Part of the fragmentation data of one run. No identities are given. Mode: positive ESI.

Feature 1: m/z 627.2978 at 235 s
above 40% of base peak	229.153
10-40%	120.082 171.113 262.117 381.189 409.186 480.254 508.254
below 10%	104.054 129.104 136.078 147.071 173.095 173.127 201.121 205.099 219.134 230.157 247.137 270.178 284.193 304.162 315.167 382.191 399.223 410.195 509.260 624.027

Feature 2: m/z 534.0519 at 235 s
above 40% of base peak	110.073 129.103 159.091 223.150 229.153 251.145 304.166 335.235 345.223 458.307 460.251 478.262
10-40%	86.097 143.119 183.110 185.127 185.163 213.156 215.138 226.119 232.140 243.137 263.137 287.141 346.228 353.246 461.251 462.264

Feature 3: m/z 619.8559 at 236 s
above 40% of base peak	229.154
10-40%	230.156 270.182
below 10%	86.097 129.103 132.104 147.075 159.090 171.113 183.148 185.124 199.179 200.135 201.123 213.158 215.134 227.170 229.115 233.160 243.125 245.110 245.127 263.138 279.139 298.135 397.208 415.247 525.297

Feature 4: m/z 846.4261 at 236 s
above 40% of base peak	244.128
10-40%	147.079 229.152 245.131 357.207 413.204 500.272 529.268 590.321 615.308 616.303 631.362 728.382 729.385 730.392 808.001 843.414 844.399 844.465 844.534
below 10%	215.140 217.122 342.196 462.258 484.310 501.266 829.423 843.477

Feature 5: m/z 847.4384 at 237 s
above 40% of base peak	229.157 274.103 359.191 387.189 500.275 615.297 728.380 847.437
10-40%	155.081 171.114 215.137 217.079 229.115 233.148 243.131 244.126 342.210 399.229 461.258 472.276 482.261 501.276 512.302 597.294 616.298 700.390 808.011 829.443

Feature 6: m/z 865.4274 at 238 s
above 40% of base peak	300.153 528.263 562.248 746.369 865.431
10-40%	157.133 185.128 201.126 229.118 229.153 263.099 263.139 301.152 320.156 334.139 344.144 376.189 385.242 413.239 415.174 447.222 491.217 518.258 529.271 633.288 675.327 676.342 847.409

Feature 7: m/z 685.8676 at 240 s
above 40% of base peak	187.143 215.137 310.211 343.193
10-40%	86.098 136.076 187.108 189.124 197.127 201.118 226.153 227.173 229.155 243.135 311.211 328.219 392.175 401.244 427.251 444.246 455.282 463.293 491.286 538.264 558.289 606.310 652.350 685.874

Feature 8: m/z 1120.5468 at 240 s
above 40% of base peak	628.332 1120.553
10-40%	229.153 493.217 629.340 890.380 989.443
below 10%	214.122 295.155 380.140 398.162 497.226 501.208 504.214 517.300 538.277 555.219 617.285 630.339 867.418 870.462 890.426 1054.747 1103.563 1117.586 1118.517 1118.574 1118.669

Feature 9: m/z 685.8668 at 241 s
above 40% of base peak	187.144 215.138 310.209
10-40%	86.098 173.129 187.106 197.130 199.179 227.176 229.153 243.130 249.155 311.216 314.173 328.225 329.230 343.197 344.203 374.234 427.251 444.246 463.288 556.293 558.292 581.302 652.338 653.351 685.872

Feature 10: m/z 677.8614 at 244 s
above 40% of base peak	229.157 480.273
10-40%	86.098 102.057 159.092 173.121 187.141 199.107 201.124 215.138 217.150 228.136 245.112 263.137 302.140 462.268 481.280 498.283 557.294 675.381
below 10%	136.078 166.083 185.163 212.144 230.158 231.099 301.149 318.174

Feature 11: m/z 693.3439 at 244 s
above 40% of base peak	185.127 201.122 300.152
10-40%	120.082 126.022 129.102 157.133 229.118 229.155 242.150 281.111 301.155 344.145 385.245 480.278
below 10%	86.098 136.075 155.081 158.137 159.092 186.129 199.181 202.127 228.169 235.108 413.235 462.267 558.262

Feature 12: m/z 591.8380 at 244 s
above 40% of base peak	215.138
10-40%	86.097 110.073 229.152 263.140 264.140
below 10%	120.080 129.103 136.076 159.093 186.125 187.146 199.181 201.121 211.141 215.103 216.145 227.104 229.114 242.113 253.092 258.106 262.116 314.171 315.163 327.197 352.167 486.259

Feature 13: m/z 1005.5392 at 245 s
above 40% of base peak	531.253 532.268 1005.531
10-40%	215.134 229.156 245.113 284.135 312.230 385.179 533.256 694.323 695.325 1002.536
below 10%	129.100 173.093 235.144 247.108 299.144 300.140 329.182 475.282 514.253 572.357 714.357 781.423 793.386 860.473 1003.513

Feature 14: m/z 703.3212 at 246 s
above 40% of base peak	430.207
10-40%	203.102 213.160 229.113 229.150 284.139 371.167 431.213 703.319
below 10%	147.078 182.080 187.104 201.121 204.101 215.133 227.178 231.110 262.107 274.117 343.205 425.312 432.200 443.243 444.244 505.264 516.289 520.245 700.364

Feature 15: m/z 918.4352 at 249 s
above 40% of base peak	462.272 746.353 918.442
10-40%	126.020 186.088 218.115 229.158 263.134 273.117 444.208 463.261 480.271 498.279 500.292 516.290 517.304 520.267 568.248 603.306 605.283 746.309 747.354 756.321 785.423 892.949 910.413 915.544 916.470

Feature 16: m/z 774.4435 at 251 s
above 40% of base peak	480.276
10-40%	462.264 463.269 481.278 498.285 516.298
below 10%	337.252 355.260 464.258 482.275 483.277 499.290 517.302 518.298

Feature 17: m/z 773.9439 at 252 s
above 40% of base peak	480.276
10-40%	462.266 481.279 498.286 516.297
below 10%	126.022 337.250 355.262 463.268 482.279 499.287 517.301

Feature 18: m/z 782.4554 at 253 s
above 40% of base peak	480.274
10-40%	462.267 481.277 498.287 516.298 538.279
below 10%	337.250 355.268 463.267 482.275 499.292 517.306 518.300 520.265 533.321 539.283

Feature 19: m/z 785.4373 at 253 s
above 40% of base peak	480.276
10-40%	462.263 481.278 482.278 498.287 516.296 538.280
below 10%	126.022 355.260 463.269 483.277 499.292 517.298 518.303 533.325 539.284 540.286

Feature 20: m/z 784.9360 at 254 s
above 40% of base peak	480.275
10-40%	462.266 481.280 482.275 498.286 516.294 538.279 539.280
below 10%	126.019 337.247 463.270 480.212 499.294 502.253 517.305 518.304 520.277 533.323 540.282

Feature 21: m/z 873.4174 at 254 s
above 40% of base peak	480.280 501.180 572.214 643.253
10-40%	129.101 158.049 185.128 231.059 231.164 256.163 319.238 355.260 388.100 462.270 473.189 481.276 502.171 573.222 644.258 756.335
below 10%	229.152 273.067 337.256 360.101 454.257 484.234 495.263 572.120

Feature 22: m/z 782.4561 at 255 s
above 40% of base peak	480.277
10-40%	462.264 481.280 498.286 516.297 538.281
below 10%	126.022 355.262 463.272 482.279 499.295 517.299 518.296 520.257 533.325 539.288

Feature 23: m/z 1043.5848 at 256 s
above 40% of base peak	480.276 516.295 1031.599 1032.602
10-40%	462.263 481.281 498.286 499.288 517.299 533.322 538.275 1033.604
below 10%	463.276 482.278 483.258 496.269 500.307 514.244 514.278 518.300 519.307 534.326 536.253 539.278 1013.566 1029.579 1033.418 1034.601

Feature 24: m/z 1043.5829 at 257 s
above 40% of base peak	480.274 516.295 1031.589 1032.598
10-40%	481.280 482.275 498.287 514.283 533.326 538.279 1029.577 1033.593 1034.583
below 10%	462.256 463.271 483.271 496.271 499.290 500.290 515.290 517.300 518.318 531.311 532.283 534.335 536.268 539.293 1030.570

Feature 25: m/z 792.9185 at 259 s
above 40% of base peak	480.274
10-40%	337.247 462.268 463.265 481.280 498.279 516.297 536.263 538.275
below 10%	136.079 355.251 450.266 461.240 482.273 485.269 496.272 497.280 499.282 500.285 514.280 515.285 517.319 520.231 532.307 533.311 539.282 540.260 707.366

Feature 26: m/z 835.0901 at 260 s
above 40% of base peak	203.102 480.278
10-40%	204.102 350.177 462.260 481.280 496.268 497.261 498.282 514.274
below 10%	70.069 139.046 173.134 177.125 187.113 244.130 316.183 337.253 338.255 353.253 430.215 449.205 460.247 464.255 478.257 500.233 536.277 539.284

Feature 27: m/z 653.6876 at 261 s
above 40% of base peak	136.075 263.139
10-40%	187.143 215.140 264.140 394.139 486.290
below 10%	86.097 142.122 147.115 171.112 188.145 199.167 217.133 229.156 231.079 245.127 260.198 272.127 366.153 376.172 426.215 441.255 480.267 551.193 569.203 570.245 572.220

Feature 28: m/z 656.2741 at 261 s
above 40% of base peak	136.075 263.137
10-40%	137.081 215.139 217.133 227.101 245.127 264.143
below 10%	120.082 129.101 183.149 185.130 187.145 197.128 199.180 213.162 229.155 231.078 233.128 242.167 260.191 328.186 339.204 394.137 486.288 487.295 572.250 574.212

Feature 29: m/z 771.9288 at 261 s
above 40% of base peak	480.276
10-40%	462.265 478.260 481.279 496.270 498.286 514.283 516.296
below 10%	126.023 335.234 337.251 355.261 460.250 463.269 482.278 497.274 499.291 515.282 517.297

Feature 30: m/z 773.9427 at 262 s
above 40% of base peak	480.275
10-40%	462.265 481.279 496.270 498.285 514.282 516.295
below 10%	126.022 337.251 355.263 460.250 463.268 478.261 479.262 482.276 483.279 497.275 499.288 500.286 515.284 517.300

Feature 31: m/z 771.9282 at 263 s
above 40% of base peak	480.276
10-40%	462.264 481.278 496.270 498.286 514.281
below 10%	126.022 337.250 355.259 460.250 463.266 478.260 479.263 482.278 497.277 499.289 515.284 516.295

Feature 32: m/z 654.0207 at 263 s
above 40% of base peak	263.136
10-40%	136.074 227.105 229.152 231.081 264.137 480.280 569.207 572.210 573.221 575.227
below 10%	129.062 204.144 211.146 215.136 217.100 233.169 316.168 390.106 392.212 394.140 427.288 439.319 503.216 551.209 570.215 632.299 642.320

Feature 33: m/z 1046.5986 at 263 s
above 40% of base peak	480.274 514.282 516.298 531.305 1029.584 1031.585 1032.602
10-40%	462.269 481.283 496.268 498.279 515.280 517.299 532.286 533.322 536.266 538.289 1027.565 1030.559 1033.603
below 10%	463.275 482.277 497.293 499.292 534.298 534.324 537.269 539.275

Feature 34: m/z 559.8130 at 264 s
above 40% of base peak	147.076 227.172 248.123 326.239
10-40%	130.061 159.095 199.185 228.175 230.113 256.135 284.143 312.226 384.197 462.268 480.273 513.261 531.255 532.262
below 10%	86.100 143.113 199.138 213.095 215.123 277.114 282.225 313.186 376.224 385.184

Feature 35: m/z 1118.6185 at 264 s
above 40% of base peak	531.258 1118.622
10-40%	480.278 496.266 532.251 588.376 694.319
below 10%	211.142 250.132 281.210 326.243 462.274 478.261 481.279 497.273 498.282 513.238 514.284 517.282 531.330 533.260 534.258 685.436 695.318 793.361 972.558 1070.226 1115.616

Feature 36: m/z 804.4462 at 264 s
above 40% of base peak	263.136 316.150 429.233 480.271
10-40%	126.024 187.110 201.124 215.139 227.175 228.133 229.149 260.107 264.137 312.155 324.219 337.256 401.225 430.241 460.245 462.270 482.280 498.315 514.292 538.187 538.280 542.315 543.323 576.308

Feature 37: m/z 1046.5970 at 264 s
above 40% of base peak	480.278 514.283 516.297 531.309 1029.572 1031.594
10-40%	126.023 481.280 482.275 496.274 498.289 499.291 515.286 517.294 532.310 533.322 534.322 536.257 1030.588 1032.590 1033.594
below 10%	462.270 478.264 497.274 528.306 537.273 538.266 1027.569

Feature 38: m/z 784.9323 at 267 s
above 40% of base peak	480.275
10-40%	462.262 481.281 496.271 497.275 498.284 514.282 516.294 536.266 538.283
below 10%	126.022 130.051 229.154 263.134 300.141 463.273 464.269 478.263 482.261 499.285 515.305 516.240 517.291 518.271 531.307 533.323 537.268 539.282

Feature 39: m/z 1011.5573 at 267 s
above 40% of base peak	480.271 496.271 497.272
10-40%	126.023 229.160 335.234 353.241 462.266 478.272 481.277 498.279 499.293 514.279 515.279
below 10%	355.262 460.242 460.301 463.271 476.252 479.263 482.286 497.213 516.311 517.307 532.316 541.329 751.348 1005.428

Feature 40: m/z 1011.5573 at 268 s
above 40% of base peak	480.276 496.271
10-40%	462.265 478.260 497.279 498.284 514.284
below 10%	126.021 145.097 173.130 181.089 321.166 337.253 353.241 374.164 460.241 463.258 464.273 464.314 478.318 481.279 482.283 497.220 499.288 515.294 516.290 536.261 1009.594

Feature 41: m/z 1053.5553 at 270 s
above 40% of base peak	480.275 496.270 518.255 536.263 538.282
10-40%	478.254 497.271 498.293 509.236 519.253 520.256 531.303 533.313 537.267 908.532 1031.517 1033.545 1034.555
below 10%	318.131 479.258 482.280 514.293 539.170 539.292 882.408 1012.577 1032.606 1051.529

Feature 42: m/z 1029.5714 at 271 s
above 40% of base peak	480.277 496.271
10-40%	478.259 481.281 497.274 498.277 514.281
below 10%	126.024 353.254 460.249 461.252 462.262 463.266 464.279 479.265 482.287 499.283 500.300 515.280 516.296 517.297 518.250 1011.560

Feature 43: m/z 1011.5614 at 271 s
above 40% of base peak	496.271
10-40%	464.281 478.261 480.277 497.272 498.282
below 10%	126.024 335.234 353.248 371.250 460.248 462.266 463.269 465.284 479.265 481.281 482.284 499.284 500.298 514.281 515.289

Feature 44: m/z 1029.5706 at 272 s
above 40% of base peak	496.270
10-40%	480.279 497.275 498.280 514.282 516.297 1011.564
below 10%	460.248 462.271 464.280 478.259 481.283 482.280 499.270 500.299 515.285 517.292 518.313 536.269 537.398 991.544 992.520 995.552 1009.552 1012.572 1013.571 1014.591 1015.589

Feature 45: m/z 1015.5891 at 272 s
above 40% of base peak	464.280 480.275 496.270
10-40%	462.266 465.284 478.259 481.279 482.289 497.272 498.282 499.284 514.280
below 10%	126.023 335.231 460.251 463.263 466.284 479.262 483.297 484.282 497.214 500.294 501.310 515.290 516.297 518.249 522.284 1015.593

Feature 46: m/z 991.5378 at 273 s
above 40% of base peak	496.269
10-40%	478.259 497.277
below 10%	120.085 146.116 173.092 263.134 279.137 335.238 336.242 425.310 439.281 460.255 464.283 479.264 494.268 494.317 498.269 501.196 514.275 522.285 524.289 566.272 570.283 608.850 758.369 870.551 989.501

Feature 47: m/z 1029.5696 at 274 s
above 40% of base peak	462.266 480.275 498.286 516.298
10-40%	337.254 463.268 464.274 478.260 481.282 496.271 497.272 499.289 514.283 517.299
below 10%	335.238 460.252 461.252 465.273 479.261 482.278 500.292 515.286 518.296 531.312 533.319 538.278 539.279 1029.567

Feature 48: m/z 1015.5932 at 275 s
above 40% of base peak	462.265 480.275 498.286
10-40%	463.269 464.278 478.259 481.279 482.284 496.273 499.289 516.296
below 10%	126.023 337.253 338.262 460.251 465.286 479.262 497.271 500.293 514.279 515.288 517.301 518.297 1015.592

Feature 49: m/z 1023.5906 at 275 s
above 40% of base peak	480.276 498.287 516.299 1015.593
10-40%	462.263 464.280 478.257 481.289 496.269 499.289 500.291 517.300 518.293 533.322 1013.580 1016.613 1017.587
below 10%	463.274 482.272 497.269 514.292 515.287 522.291 534.324 538.297 997.586 1011.569 1014.591

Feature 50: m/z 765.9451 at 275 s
above 40% of base peak	462.265 480.277 498.284
10-40%	463.271 464.276 481.281 499.291 516.298 517.300
below 10%	319.239 335.229 337.250 460.248 462.213 465.285 478.256 482.280 483.280 496.271 497.272 500.286 514.286 518.301

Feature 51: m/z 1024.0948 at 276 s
above 40% of base peak	498.286 516.297
10-40%	462.262 480.273 481.281 499.284 517.302 1015.590 1016.592
below 10%	463.273 464.277 478.265 482.303 496.266 500.299 514.283 516.235 518.293 533.318 538.280 997.582 1011.569 1012.565 1013.580 1014.582 1017.586 1018.585 1018.641

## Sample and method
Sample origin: Mus musculus
Mass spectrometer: maXis 4G
Material: duodenum
Treatment: vehicle
Extract: methanol-water (7:3)
Study: Bile acids gavage experiment
